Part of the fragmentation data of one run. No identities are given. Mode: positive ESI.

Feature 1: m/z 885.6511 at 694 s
major (above 15% of base peak): 885.655
minor (below 15%): 182.189	186.143	315.190	340.167	368.393	377.194	380.221	391.271	397.220	423.362	443.251	448.964	449.292	460.284	491.354	493.351	503.251	510.401	524.335	525.043	531.465	550.409	552.391	599.508	609.438	631.485	645.357	660.514	701.812	773.564	783.632	843.480	882.642	883.638	883.758

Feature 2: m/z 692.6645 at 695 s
major (above 15% of base peak): 325.328	341.351	342.358
minor (below 15%): 264.064	311.284	316.114	324.323	339.350	398.390	402.263	406.299	454.427	454.472	477.033	575.511	577.392	577.490	579.497	621.400	649.461	654.296	689.542	689.667

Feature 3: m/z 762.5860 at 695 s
major (above 15% of base peak): 579.363	606.470	705.503	706.507	762.588
minor (below 15%): 207.137	228.108	235.148	299.102	327.078	336.220	360.085	398.024	448.362	453.219	474.274	492.334	494.346	534.551	538.325	550.498	580.371	583.398	602.522	604.473	605.467	607.474	641.918	650.460	651.464	652.477	669.476	694.638	719.526	746.691	759.695

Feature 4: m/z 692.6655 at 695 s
major (above 15% of base peak): 324.326	341.353	342.358
minor (below 15%): 264.248	325.327	352.253	432.462	454.432	455.467	552.492	649.445	675.442	689.443	689.533	690.574	690.692

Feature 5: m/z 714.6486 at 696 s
major (above 15% of base peak): 714.646
minor (below 15%): 279.138	281.053	282.329	299.040	299.064	300.288	311.256	351.268	351.357	362.272	364.337	384.395	407.413	412.411	432.279	435.288	461.358	467.238	479.978	489.394	504.305	523.464	530.935	550.470	562.659	589.480	591.513	618.503	651.974	676.646	694.681	697.810	710.629	711.546	712.659

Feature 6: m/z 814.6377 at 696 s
major (above 15% of base peak): 191.123	221.083	222.089	239.089	243.122	267.092	275.057	277.152	293.155	295.082	306.136	311.071	313.088	314.092	323.108	324.155	341.165	349.126	351.143	369.162	370.157	379.207	391.267	423.198	427.216	427.300	445.292	446.256	487.304	576.394	605.503	615.473	619.987	622.571	705.466	706.523

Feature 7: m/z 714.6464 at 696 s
major (above 15% of base peak): 714.647
minor (below 15%): 177.100	231.078	291.220	333.212	378.315	412.427	435.323	445.060	577.512	586.517	589.503	589.588	603.491	618.494	657.024	671.416	676.652	683.625	694.655	697.325	698.046	702.029	711.669	711.740	712.649

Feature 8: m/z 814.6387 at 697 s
major (above 15% of base peak): 205.087	221.081	233.077	248.062	251.100	267.085	267.188	269.103	277.064	293.074	295.088	295.152	306.157	312.083	313.097	316.213	321.123	323.151	324.154	369.149	379.204	387.184	436.271	542.430	554.275	575.365	646.572	673.623	704.521	705.427	706.543	728.489	765.492	781.531	797.423	811.634

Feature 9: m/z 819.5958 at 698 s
major (above 15% of base peak): 817.583	819.596
minor (below 15%): 190.014	194.090	224.115	255.240	278.140	282.266	287.083	305.134	320.111	324.144	333.290	346.283	352.219	392.291	436.267	496.284	519.254	548.374	550.402	576.399	579.368	631.337	662.550	663.518	677.464	702.640	703.636	705.459	706.526	707.471	761.520	766.545	817.502	817.704

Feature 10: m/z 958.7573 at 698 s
major (above 15% of base peak): 307.262	309.278	310.280	903.743
minor (below 15%): 207.166	208.891	213.081	247.171	265.252	290.260	291.261	293.102	308.266	310.317	337.294	353.305	357.236	374.987	393.120	402.257	549.316	563.518	571.451	600.521	660.525	713.518	727.512	741.505	819.601	837.644	850.642	877.745	893.741	904.733	905.742	956.814

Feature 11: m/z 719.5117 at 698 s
major (above 15% of base peak): 453.221	579.356	705.500	706.491	717.557	719.512
minor (below 15%): 195.000	237.141	285.013	327.080	328.085	341.352	359.988	367.378	369.379	392.210	407.374	447.219	450.316	450.357	454.224	455.262	497.307	523.462	555.522	562.441	580.349	589.520	593.379	595.365	602.536	655.610	684.154	707.091	715.628	717.324

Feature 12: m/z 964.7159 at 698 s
major (above 15% of base peak): 903.744	904.740	964.718
minor (below 15%): 203.128	240.060	285.293	293.104	309.279	311.285	326.136	390.180	400.210	401.216	460.277	508.257	564.502	585.475	619.168	623.524	691.457	693.422	727.465	728.474	739.538	745.501	819.587	849.578	850.723	877.718	904.851	905.728	907.748	907.786	961.682	961.876	962.704

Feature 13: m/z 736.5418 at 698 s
major (above 15% of base peak): 593.377	594.377	719.513	720.517
minor (below 15%): 243.061	299.211	309.287	325.138	327.075	328.082	380.744	391.279	436.254	453.212	455.242	467.232	495.296	579.365	579.400	580.361	601.500	651.523	657.028	659.445	676.417	676.603	679.606	717.511	721.567	732.581	733.172	733.428	734.505	734.576	734.654	734.753

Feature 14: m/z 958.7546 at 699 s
major (above 15% of base peak): 307.262	308.272	309.278	310.280	903.744	958.767
minor (below 15%): 229.119	251.199	258.094	269.221	290.249	351.306	389.219	395.142	398.256	466.334	496.198	527.405	532.322	606.352	673.455	677.168	700.569	718.447	750.506	757.549	830.554	892.754	900.693	901.729	902.601	902.734	904.727	956.723	956.805	956.914

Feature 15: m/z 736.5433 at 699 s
major (above 15% of base peak): 453.227	579.359	593.372	594.376	719.515	720.518
minor (below 15%): 283.258	313.954	327.099	448.263	456.388	468.245	525.303	531.929	544.474	560.316	577.525	580.354	581.362	595.376	605.392	608.503	622.567	645.516	649.404	677.422	677.509	699.441	702.500	717.513	721.529	732.586	733.554	733.728	734.516	734.685

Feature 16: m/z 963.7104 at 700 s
major (above 15% of base peak): 309.272	903.747	904.740	905.747	963.701
minor (below 15%): 282.292	307.272	310.284	312.298	343.172	390.169	408.162	411.227	460.238	575.384	576.405	577.469	584.230	589.316	651.475	674.461	683.464	750.488	877.731	886.099	902.704	903.880	904.841	906.757	909.707	943.158	959.684	959.757	960.668	960.728	961.591

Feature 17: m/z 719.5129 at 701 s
major (above 15% of base peak): 453.219	579.363	580.386	593.366	603.493	705.496	706.509	717.456	719.506
minor (below 15%): 194.103	268.183	309.285	320.189	327.080	341.017	387.195	441.317	450.327	454.236	467.217	467.251	562.448	565.343	585.383	587.943	594.397	603.416	605.409	606.990	608.422	663.430	663.478	701.562	715.600	715.840	716.556

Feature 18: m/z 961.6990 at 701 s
major (above 15% of base peak): 218.134	267.009	272.241	307.261	308.277	309.279	310.276	335.298	388.227	662.456	667.571	728.508	877.716	878.720	903.745	904.748	905.745	907.740	958.668	959.658	961.689
minor (below 15%): 204.073	311.282	317.204	409.289	414.226	437.231	718.457	719.471	731.564	793.554	906.738	957.728	957.817	957.864	959.744

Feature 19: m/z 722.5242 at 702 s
major (above 15% of base peak): 453.215	579.359	580.367	594.380	705.497	706.507	719.519	720.525
minor (below 15%): 202.168	225.040	251.042	298.077	327.082	367.371	397.352	405.354	406.813	450.320	454.212	463.308	467.236	495.259	505.225	574.788	579.480	580.225	593.372	593.627	595.373	624.535	657.484	675.481	700.268	707.506	719.584	719.809

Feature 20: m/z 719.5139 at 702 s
major (above 15% of base peak): 453.225	454.221	467.235	579.361	580.359	593.372	594.382	705.501	719.512
minor (below 15%): 195.007	251.043	282.277	327.085	328.099	420.274	452.978	454.441	455.220	469.226	562.439	579.219	589.465	590.503	603.495	607.380	648.921	659.419	663.468	667.125	703.543	705.636	706.510	715.578	716.654	717.585	717.786

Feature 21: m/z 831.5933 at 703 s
major (above 15% of base peak): 265.074	831.588
minor (below 15%): 215.129	284.109	313.198	335.217	353.235	369.154	373.072	377.192	381.387	389.340	390.916	391.105	451.261	453.295	455.275	507.326	630.003	638.280	657.602	658.478	674.394	684.955	704.619	706.500	711.369	716.361	717.639	719.447	719.516	772.592	774.592	828.448	829.426	829.633

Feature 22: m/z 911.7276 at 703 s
major (above 15% of base peak): 215.166	260.161	264.125	293.169	293.200	307.261	309.105	309.277	309.321	310.284	311.112	330.134	357.066	366.154	373.157	656.488	739.576	740.577	757.592	758.602	770.614	781.590	783.600	852.705	907.636	909.601	911.726
minor (below 15%): 183.105	219.044	278.023	416.032	514.350	559.410	628.486	706.567	769.597

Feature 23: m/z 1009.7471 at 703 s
major (above 15% of base peak): 291.083	344.186	349.115	388.168	406.180	407.193	410.319	431.224	536.309	597.905	728.521	739.491	877.748	1005.711	1007.725	1009.741
minor (below 15%): 221.098	289.251	311.098	338.129	342.165	351.134	360.181	440.174	536.412	550.497	555.316	582.041	684.009	742.998	756.456	833.446	945.684	969.650	991.782	1006.684

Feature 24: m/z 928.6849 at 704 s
major (above 15% of base peak): 928.686
minor (below 15%): 250.084	313.106	334.178	335.157	340.255	342.126	356.072	360.155	361.139	378.161	378.267	381.178	389.240	429.089	446.094	501.358	505.360	576.279	603.525	684.324	747.501	751.464	766.595	787.577	816.557	817.472	868.679	880.800	895.695	924.765	925.723	925.781	926.168	926.663	926.781

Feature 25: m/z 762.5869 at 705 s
major (above 15% of base peak): 650.462	762.584
minor (below 15%): 189.089	235.146	262.140	263.152	288.119	306.135	321.195	334.134	335.227	418.263	428.243	443.321	475.316	492.330	494.344	495.348	505.408	520.324	521.327	538.345	539.335	540.348	576.386	579.353	580.363	603.389	604.458	605.465	606.481	607.471	651.467	703.650	705.508	707.053

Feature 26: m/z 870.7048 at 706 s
major (above 15% of base peak): 307.263	308.268	309.277	310.282	593.269	594.281
minor (below 15%): 191.175	249.079	259.152	263.093	289.259	292.238	306.204	311.292	323.174	337.003	338.123	351.278	405.326	534.257	592.265	603.510	611.466	692.457	710.383	720.496	741.507	741.691	742.475	758.534	809.492	810.463	853.784	867.567	868.641	870.693

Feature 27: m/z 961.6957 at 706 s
major (above 15% of base peak): 309.279	903.724	904.747	905.753
minor (below 15%): 307.256	346.179	377.161	390.170	419.310	429.258	449.340	507.409	561.340	562.289	563.513	597.467	623.497	649.573	683.444	684.467	688.439	689.472	737.071	741.510	786.538	869.670	898.636	901.707	904.040	905.484	906.731	910.622	958.740	958.793	959.681	960.132

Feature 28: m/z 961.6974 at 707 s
major (above 15% of base peak): 903.739	904.738	905.756
minor (below 15%): 245.234	246.180	261.850	275.090	307.264	308.271	309.277	400.136	400.220	414.228	431.185	496.402	560.341	571.498	623.516	683.459	742.508	756.560	767.586	821.567	829.740	877.728	878.726	884.690	897.665	899.589	903.636	906.652	906.762	922.646	958.672	959.668	961.689

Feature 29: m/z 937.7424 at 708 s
major (above 15% of base peak): 200.022	325.132	377.191	455.233	531.370	601.366	623.501	655.439	682.513	683.537	766.608	785.610	807.591	877.716	878.717	879.726	880.726	919.734	933.647
minor (below 15%): 461.280	472.152	487.372	488.316	488.378	505.226	644.420	676.410	684.557	714.487	723.548	732.474	757.596	768.589	805.532	847.630	934.708

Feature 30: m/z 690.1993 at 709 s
major (above 15% of base peak): 225.043	227.041	239.094	240.097	241.093	285.014	287.005	301.061	302.062	313.121	341.018	342.020	343.015	344.025	355.065	356.069	357.066	358.069	359.030	360.030	361.027	362.025	363.022	420.985	431.085	432.092	433.084	686.457	687.469
minor (below 15%): 226.045	242.090	300.060	345.013	421.991	422.987	430.091

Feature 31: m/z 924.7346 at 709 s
major (above 15% of base peak): 362.157	380.171	922.012	923.011
minor (below 15%): 345.158	360.148	381.170	922.625

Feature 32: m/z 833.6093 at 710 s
major (above 15% of base peak): 285.098	831.620	833.610
minor (below 15%): 232.066	239.088	249.097	267.088	268.091	284.260	286.097	299.065	303.112	335.267	355.068	376.166	376.345	379.215	391.271	404.171	489.062	590.348	593.361	607.331	608.381	661.458	708.489	719.471	719.534	720.463	720.542	721.495	761.600	764.601	771.607	773.589	774.585

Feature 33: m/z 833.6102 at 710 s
major (above 15% of base peak): 285.097	831.632	833.609
minor (below 15%): 221.082	257.104	262.130	267.086	268.090	286.115	287.108	303.108	310.276	358.259	377.194	382.235	433.241	434.241	438.289	515.372	550.348	562.368	569.465	648.445	696.978	719.464	719.508	720.476	720.543	721.468	728.524	749.490	773.607	774.591	775.624	830.504	831.862

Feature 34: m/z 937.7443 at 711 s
major (above 15% of base peak): 176.141	485.355	487.373	571.390	601.518	623.504	624.501	681.494	682.539	683.516	723.568	765.592	766.612	783.611	784.586	784.628	795.602	807.602	877.731	878.731	879.737	880.740	919.734	920.741	921.732	933.647	933.783	934.668	935.668	935.745	937.741
minor (below 15%): 280.261	419.341	557.368	669.491	741.489

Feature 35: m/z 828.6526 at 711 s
major (above 15% of base peak): 221.081	250.978	264.088	267.085	268.091	285.099	286.106	307.079	307.115	307.262	308.268	309.277	310.281	311.283	312.294	352.229	363.168	463.306	610.519	721.492	826.621	827.005
minor (below 15%): 225.112	261.076	265.075	265.094	269.097	283.082	308.083	337.094	349.126	350.276	564.379	771.577	773.566	826.813

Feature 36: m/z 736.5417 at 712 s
major (above 15% of base peak): 593.363	594.373	719.518	720.523
minor (below 15%): 287.155	295.230	299.061	327.082	328.092	449.468	453.218	455.238	466.244	467.239	491.054	528.486	579.360	581.362	582.385	684.949	711.006	721.522	733.495	734.602	734.654

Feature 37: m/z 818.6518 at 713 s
major (above 15% of base peak): 706.527	818.653
minor (below 15%): 213.152	232.197	245.137	250.106	255.092	352.143	372.259	386.188	390.208	392.265	400.244	418.257	428.241	464.271	482.273	528.390	532.389	541.110	542.371	548.384	549.423	550.411	576.387	594.415	595.397	660.523	661.528	662.543	707.534	707.974	708.528	709.534	709.609	749.832

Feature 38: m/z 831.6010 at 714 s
major (above 15% of base peak): 285.098	831.594
minor (below 15%): 189.159	218.201	221.077	229.083	249.074	251.080	255.203	265.073	267.083	268.092	285.013	300.076	309.096	309.280	310.285	312.297	355.074	448.345	463.336	470.282	534.299	543.137	701.466	717.528	719.466	720.516	722.479	765.525	771.629	773.593	775.605	828.644	828.686	829.663

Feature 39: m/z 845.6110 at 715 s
major (above 15% of base peak): 323.222	369.229	378.152	685.499	741.512	785.609	807.994	842.639	843.553	843.652	843.723	844.057	845.622
minor (below 15%): 250.149	302.216	305.201	321.200	349.206	350.285	355.070	367.209	369.271	381.763	403.281	426.382	429.093	520.343	578.527	584.490	674.508	717.439	721.516	734.497	771.783	788.601	841.616

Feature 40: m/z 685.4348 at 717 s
major (above 15% of base peak): 221.089	225.044	341.018	356.066	685.431
minor (below 15%): 194.006	207.046	217.129	239.091	239.237	267.003	277.148	281.055	295.147	329.235	342.026	352.290	357.059	361.027	380.241	430.090	445.279	489.304	505.090	505.337	509.413	535.071	559.530	568.978	577.418	636.370	647.650	683.440	683.583	683.631	683.713

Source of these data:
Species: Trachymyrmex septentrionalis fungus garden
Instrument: maXis
Material: fungus garden
Method: C18 reversed phase, ESI, maXis Q-TOF
Extract: dichloromethane/methanol
Dataset: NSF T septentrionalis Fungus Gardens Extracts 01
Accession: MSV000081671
